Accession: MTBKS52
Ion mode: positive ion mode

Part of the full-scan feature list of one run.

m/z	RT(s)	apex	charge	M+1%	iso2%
699.340	630	2.0e2	1	41	-
518.312	639	2.6e2	-	-	-
353.265	646	9.8e1	-	-	-
518.314	653	1.3e2	-	-	-
333.237	667	7.9e1	-	-	-
521.325	668	7.7e1	-	-	-
158.959	677	9.5e1	-	-	-
478.281	681	1.8e2	-	-	-
520.327	686	5.0e2	1	34	-
353.262	690	8.6e1	-	-	-
521.331	699	8.5e1	-	-	-
357.255	719	1.2e2	1	23	-
313.228	730	8.1e1	-	-	-
496.330	731	1.3e2	-	-	-
401.277	731	1.2e2	-	-	-
139.985	764	8.0e1	-	-	-
311.252	827	8.1e1	-	-	-
311.250	831	8.0e1	-	-	-
184.981	834	8.6e1	-	-	-
139.985	838	9.9e1	-	-	-
143.958	871	8.0e1	-	-	-
182.958	877	7.8e1	-	-	-
184.981	878	8.9e1	-	-	-
139.982	889	9.4e1	-	-	-
243.879	894	7.9e1	-	-	-
140.991	905	9.9e1	-	-	-
141.978	906	9.3e1	-	-	-
550.515	906	8.1e1	-	-	-
112.012	908	4.5e2	-	-	-
184.981	908	1.3e2	-	-	-
139.985	909	2.0e2	-	-	-
111.012	910	8.1e2	-	-	-
182.959	910	1.1e2	-	-	-
141.978	911	9.9e1	-	-	-
143.957	912	1.4e2	-	-	-
184.983	913	1.3e2	-	-	-
112.515	913	9.0e1	-	-	-
113.013	913	8.8e1	-	-	-
548.502	913	7.7e1	-	-	-
100.506	914	2.4e2	-	-	-
184.980	916	1.4e2	-	-	-
510.493	916	7.7e1	-	-	-
111.518	916	1.5e2	-	-	-
534.488	917	8.0e1	-	-	-
562.520	918	9.3e1	-	-	-
594.266	920	9.9e1	-	-	-
562.515	920	8.4e1	-	-	-
592.562	920	8.8e1	-	-	-
578.550	920	8.2e1	-	-	-
505.243	920	7.9e1	-	-	-
548.509	921	8.9e1	-	-	-
184.981	922	1.4e2	-	-	-
548.501	922	9.8e1	-	-	-
510.483	922	8.1e1	-	-	-
143.957	922	1.2e2	-	-	-
524.501	924	1.0e2	-	-	-
550.524	925	1.2e2	-	-	-
524.510	927	9.1e1	-	-	-
538.521	928	1.3e2	-	-	-
574.519	928	8.0e1	-	-	-
550.516	930	1.3e2	-	-	-
554.547	932	9.4e1	-	-	-
540.534	932	9.2e1	-	-	-
620.590	934	8.3e1	-	-	-
536.504	934	1.1e2	-	-	-
524.503	935	1.0e2	-	-	-
522.490	935	9.6e1	-	-	-
526.518	936	8.1e1	-	-	-
594.578	937	9.9e1	-	-	-
608.590	937	9.5e1	-	-	-
384.338	937	1.1e2	1	25	-
590.548	938	1.1e2	-	-	-
510.488	938	9.0e1	1	44	-
620.593	939	1.0e2	1	46	-
606.580	939	9.9e1	-	-	-
534.488	939	9.6e1	-	-	-
144.979	939	7.9e1	-	-	-
568.560	940	1.1e2	-	-	-
510.493	941	8.3e1	-	-	-
406.319	941	4.2e2	1	24	-
590.554	941	1.1e2	-	-	-
338.333	942	2.7e2	-	-	-
636.618	942	7.7e1	-	-	-
512.505	943	8.9e1	1	26	-
620.602	943	1.1e2	-	-	-
562.519	944	1.1e2	-	-	-
536.504	944	1.1e2	-	-	-
524.510	944	9.7e1	-	-	-
540.538	945	1.0e2	-	-	-
622.610	946	9.3e1	-	-	-
567.554	946	8.4e1	-	-	-
610.602	946	9.8e1	1	39	-
578.549	947	1.5e2	-	-	-
538.519	947	1.3e2	-	-	-
574.519	947	8.7e1	-	-	-
564.529	947	1.5e2	-	-	-
552.535	947	1.4e2	-	-	-
538.513	947	1.1e2	-	-	-
510.486	948	8.7e1	1	37	-
594.583	948	1.2e2	-	-	-
590.548	950	1.2e2	-	-	-
579.552	950	8.0e1	-	-	-
634.607	951	9.3e1	-	-	-
522.489	951	9.0e1	-	-	-
576.535	952	1.2e2	-	-	-
574.515	952	8.3e1	-	-	-
564.533	953	1.4e2	-	-	-
536.499	953	1.0e2	1	53	-
624.624	953	8.1e1	-	-	-
568.565	953	1.1e2	-	-	-
524.507	953	9.5e1	-	-	-
338.332	953	8.1e1	-	-	-
638.642	953	8.0e1	-	-	-
550.518	954	1.4e2	-	-	-
646.606	954	8.2e1	1	48	-
565.534	955	7.8e1	-	-	-
610.612	955	8.0e1	-	-	-
650.635	956	8.5e1	-	-	-
554.550	956	1.2e2	1	43	-
548.502	957	9.2e1	-	-	-
510.492	957	9.3e1	-	-	-
602.548	957	8.9e1	-	-	-
630.579	957	8.6e1	-	-	-
580.568	958	1.5e2	-	-	-
524.503	958	1.1e2	-	-	-
636.620	958	9.7e1	-	-	-
588.536	958	8.8e1	-	-	-
284.291	958	1.7e2	1	23	-
284.287	959	1.7e2	-	-	-
578.549	959	1.6e2	-	-	-
662.644	959	8.0e1	1	51	-
648.625	960	9.2e1	-	-	-
620.597	962	1.2e2	-	-	-
310.297	962	9.3e2	1	27	-
311.306	963	2.4e2	-	-	-
634.611	963	1.0e2	-	-	-
616.564	963	1.0e2	-	-	-
536.501	963	9.9e1	-	-	-
604.563	964	1.2e2	-	-	-
636.628	964	9.5e1	-	-	-
540.537	965	8.9e1	-	-	-
604.568	967	1.2e2	-	-	-
622.608	967	1.1e2	-	-	-
548.501	967	8.4e1	-	-	-
592.566	967	1.4e2	-	-	-
610.609	967	1.0e2	-	-	-
618.580	968	1.1e2	-	-	-
566.550	969	1.6e2	1	40	-
580.563	969	1.5e2	-	-	-
590.550	969	1.2e2	-	-	-
592.559	970	1.5e2	-	-	-
540.532	970	8.1e1	-	-	-
564.538	971	1.2e2	-	-	-
536.507	971	1.1e2	-	-	-
524.502	971	1.0e2	1	41	-
336.316	972	3.5e2	1	24	-
648.617	972	8.6e1	-	-	-
624.621	972	8.6e1	-	-	-
650.640	973	8.9e1	-	-	-
638.634	973	8.2e1	-	-	-
576.528	974	1.0e2	1	60	-
552.534	975	1.3e2	-	-	-
632.594	975	1.1e2	-	-	-
588.531	975	8.6e1	-	-	-
606.579	976	1.4e2	-	-	-
630.578	977	9.0e1	-	-	-
406.320	977	9.5e1	-	-	-
636.628	977	8.8e1	-	-	-
548.510	978	8.1e1	-	-	-
674.645	978	8.4e1	-	-	-
526.523	979	8.0e1	-	-	-
578.550	979	1.3e2	1	54	-
602.553	979	8.3e1	-	-	-
664.659	979	8.0e1	-	-	-
144.980	980	8.4e1	-	-	-
650.642	980	8.1e1	-	-	-
564.534	980	1.3e2	1	47	-
620.597	980	1.1e2	-	-	-
662.637	980	9.4e1	-	-	-
644.596	980	7.8e1	-	-	-
562.517	981	8.8e1	-	-	-
510.486	982	7.7e1	-	-	-
568.564	982	1.1e2	-	-	-
604.560	983	1.1e2	-	-	-
540.530	983	7.9e1	-	-	-
608.593	983	1.2e2	-	-	-
636.618	983	1.0e2	-	-	-
610.595	984	1.0e2	-	-	-
646.601	984	8.2e1	-	-	-
646.607	984	8.7e1	-	-	-
630.584	984	8.0e1	-	-	-
568.566	986	9.9e1	-	-	-
634.609	986	1.2e2	-	-	-
566.554	986	1.2e2	-	-	-
620.589	987	1.2e2	-	-	-
648.626	987	9.4e1	1	54	-
632.599	988	9.6e1	-	-	-
144.979	989	8.8e1	-	-	-
526.513	989	8.5e1	1	32	-
622.611	989	1.1e2	-	-	-
662.639	989	8.6e1	1	58	-
554.544	989	8.4e1	-	-	-
397.318	990	8.0e1	-	-	-
522.488	992	7.9e1	-	-	-
606.579	992	1.3e2	-	-	-
602.545	992	8.3e1	-	-	-
604.563	993	1.1e2	-	-	-
554.551	993	8.1e1	-	-	-
624.627	993	7.9e1	-	-	-
101.068	994	1.8e2	-	-	-
536.507	995	8.7e1	-	-	-
630.569	995	8.1e1	-	-	-
568.554	996	1.1e2	-	-	-
646.607	997	9.4e1	-	-	-
578.547	998	1.1e2	-	-	-
593.571	999	8.2e1	-	-	-
596.589	1000	1.1e2	-	-	-
430.904	1000	8.6e1	-	-	-
413.251	1001	1.6e3	-	-	-
414.259	1001	5.0e2	1	18	-
803.523	1001	2.6e2	-	-	-
392.278	1001	1.2e2	-	-	-
149.020	1001	1.0e2	-	-	-
550.518	1002	1.0e2	-	-	-
393.287	1002	4.8e2	-	-	-
226.947	1002	1.6e2	-	-	-
604.566	1002	1.1e2	-	-	-
644.586	1003	7.9e1	-	-	-
662.633	1004	8.4e1	1	54	-
622.605	1004	1.1e2	-	-	-
576.529	1004	8.8e1	-	-	-
588.529	1004	7.9e1	1	62	-
552.528	1005	1.0e2	-	-	-
536.507	1006	7.9e1	-	-	-
632.589	1006	1.0e2	-	-	-
562.524	1007	8.9e1	-	-	-
550.515	1008	9.8e1	-	-	-
610.605	1008	9.1e1	-	-	-
624.620	1008	8.2e1	-	-	-
602.547	1008	7.9e1	-	-	-
576.528	1009	8.7e1	-	-	-
566.548	1010	1.2e2	-	-	-
622.612	1011	1.2e2	-	-	-
648.621	1011	9.9e1	-	-	-
550.512	1012	8.3e1	-	-	-
660.630	1013	7.8e1	-	-	-
554.543	1013	9.3e1	-	-	-
562.515	1013	9.2e1	-	-	-
602.538	1013	8.6e1	-	-	-
658.598	1013	8.1e1	-	-	-
265.959	1013	8.1e1	-	-	-
393.286	1014	3.4e2	1	29	-
664.645	1014	8.0e1	-	-	-
624.621	1014	8.1e1	1	42	-
548.497	1015	8.2e1	-	-	-
596.597	1016	9.7e1	-	-	-
609.583	1016	8.2e1	-	-	-
576.535	1017	1.1e2	-	-	-
646.601	1017	1.0e2	-	-	-
636.617	1017	1.1e2	-	-	-
664.655	1017	8.2e1	1	63	-
632.589	1018	1.1e2	-	-	-
538.523	1018	1.0e2	-	-	-
610.608	1018	7.9e1	-	-	-
228.191	1020	2.2e2	1	17	-
338.295	1021	2.6e3	-	-	-
339.323	1021	2.0e3	-	-	-
338.768	1021	1.1e3	-	-	-
338.862	1021	1.0e3	-	-	-
675.656	1021	9.0e2	1	45	16
250.167	1021	7.1e2	-	-	-
676.655	1021	4.7e2	1	31	-
321.305	1021	4.7e2	1	25	-
338.609	1021	3.7e2	-	-	-
266.168	1021	1.9e2	-	-	-
251.175	1021	1.5e2	-	-	-
360.315	1021	1.3e2	1	33	-
697.644	1021	1.3e2	-	-	-
340.347	1021	2.3e2	-	-	-
312.319	1022	2.4e2	-	-	-
406.322	1022	1.6e2	-	-	-
566.553	1024	1.3e2	-	-	-
624.611	1024	1.1e2	-	-	-
688.651	1024	7.9e1	-	-	-
622.614	1024	1.5e2	-	-	-
607.572	1024	9.5e1	-	-	-
546.488	1024	8.2e1	-	-	-
660.621	1025	1.2e2	-	-	-
658.606	1025	1.0e2	1	62	-
609.595	1025	9.5e1	-	-	-
647.611	1025	8.7e1	-	-	-
637.607	1025	8.1e1	-	-	-
577.535	1025	7.8e1	-	-	-
623.608	1025	7.7e1	-	-	-
620.592	1025	1.7e2	-	-	-
606.577	1025	1.7e2	-	-	-
634.610	1025	1.6e2	-	-	-
568.562	1025	1.3e2	-	-	-
614.541	1025	9.0e1	-	-	-
648.618	1026	1.4e2	-	-	-
554.547	1026	1.1e2	1	47	-
605.558	1026	8.6e1	-	-	-
604.563	1026	1.6e2	-	-	-
646.605	1026	1.3e2	-	-	-
362.917	1026	1.0e2	-	-	-
566.545	1027	1.4e2	1	58	-
582.578	1027	1.3e2	-	-	-
265.957	1027	1.1e2	-	-	-
658.600	1027	1.0e2	-	-	-
645.581	1027	8.0e1	-	-	-
594.577	1027	1.9e2	-	-	-
636.617	1027	1.5e2	-	-	-
619.575	1027	1.0e2	-	-	-
690.666	1027	8.5e1	-	-	-
560.496	1027	8.3e1	-	-	-
609.583	1028	1.0e2	-	-	-
536.497	1028	1.0e2	1	54	-
661.620	1028	8.7e1	-	-	-
635.608	1028	8.3e1	-	-	-
608.592	1028	1.9e2	-	-	-
646.601	1028	1.2e2	-	-	-
650.635	1028	1.2e2	-	-	-
574.520	1028	1.0e2	-	-	-
526.513	1028	9.4e1	-	-	-
633.596	1028	9.3e1	-	-	-
551.516	1028	8.4e1	-	-	-
618.577	1029	1.5e2	-	-	-
626.578	1029	8.2e1	-	-	-
686.637	1029	8.0e1	-	-	-
552.533	1029	1.3e2	-	-	-
602.544	1029	1.1e2	-	-	-
645.597	1029	8.3e1	-	-	-
640.599	1030	8.4e1	-	-	-
577.527	1030	8.3e1	-	-	-
702.663	1030	8.0e1	-	-	-
596.589	1030	1.4e2	-	-	-
550.517	1030	1.2e2	-	-	-
522.485	1030	9.3e1	1	49	-
115.084	1031	9.9e1	-	-	-
688.654	1031	7.9e1	-	-	-
642.577	1031	8.4e1	-	-	-
144.979	1031	8.1e1	-	-	-
602.552	1032	9.5e1	-	-	-
603.545	1032	8.2e1	-	-	-
443.319	1032	8.2e1	-	-	-
685.415	1033	1.4e3	1	43	11
694.478	1033	4.9e2	1	49	12
742.475	1033	4.6e2	1	56	17
764.510	1033	4.3e2	1	42	-
708.492	1033	4.2e2	1	55	15
628.556	1033	8.8e1	-	-	-
763.493	1033	4.7e2	-	-	-
663.434	1033	3.6e2	1	46	-
636.627	1033	1.3e2	-	-	-
680.463	1033	1.0e2	-	-	-
593.563	1033	1.0e2	-	-	-
362.921	1033	9.9e1	-	-	-
566.881	1033	8.2e1	-	-	-
750.504	1034	2.2e2	1	52	21
421.316	1034	2.2e2	-	-	-
607.574	1034	1.0e2	-	-	-
638.633	1034	9.6e1	-	-	-
579.550	1035	8.0e1	-	-	-
560.504	1035	7.9e1	-	-	-
430.904	1035	1.7e2	-	-	-
590.547	1035	1.4e2	-	-	-
565.528	1035	8.9e1	-	-	-
672.618	1035	8.5e1	-	-	-
443.323	1035	8.2e1	-	-	-
670.602	1035	7.7e1	-	-	-
610.602	1036	1.5e2	-	-	-
399.303	1036	9.4e1	-	-	-
534.486	1036	8.9e1	-	-	-
659.596	1036	8.1e1	-	-	-
608.596	1036	1.8e2	-	-	-
580.567	1036	1.7e2	-	-	-
538.517	1036	1.3e2	1	45	-
562.514	1036	1.2e2	-	-	-
487.353	1036	8.1e1	-	-	-
604.558	1037	1.4e2	-	-	-
576.530	1037	1.3e2	-	-	-
422.327	1037	8.3e1	-	-	-
648.622	1037	1.4e2	-	-	-
596.594	1037	1.4e2	-	-	-
578.548	1038	1.6e2	-	-	-
652.639	1038	1.1e2	-	-	-
690.664	1038	9.0e1	-	-	-
656.586	1038	8.3e1	-	-	-
566.551	1039	1.3e2	-	-	-
676.648	1039	1.1e2	-	-	-
548.502	1039	1.1e2	-	-	-
672.609	1039	8.7e1	-	-	-
632.584	1039	1.3e2	-	-	-
540.532	1039	1.1e2	-	-	-
421.320	1040	2.4e2	-	-	-
588.530	1040	1.1e2	-	-	-
609.589	1040	1.0e2	-	-	-
603.545	1040	8.6e1	-	-	-
581.569	1040	8.6e1	-	-	-
522.485	1040	8.2e1	-	-	-
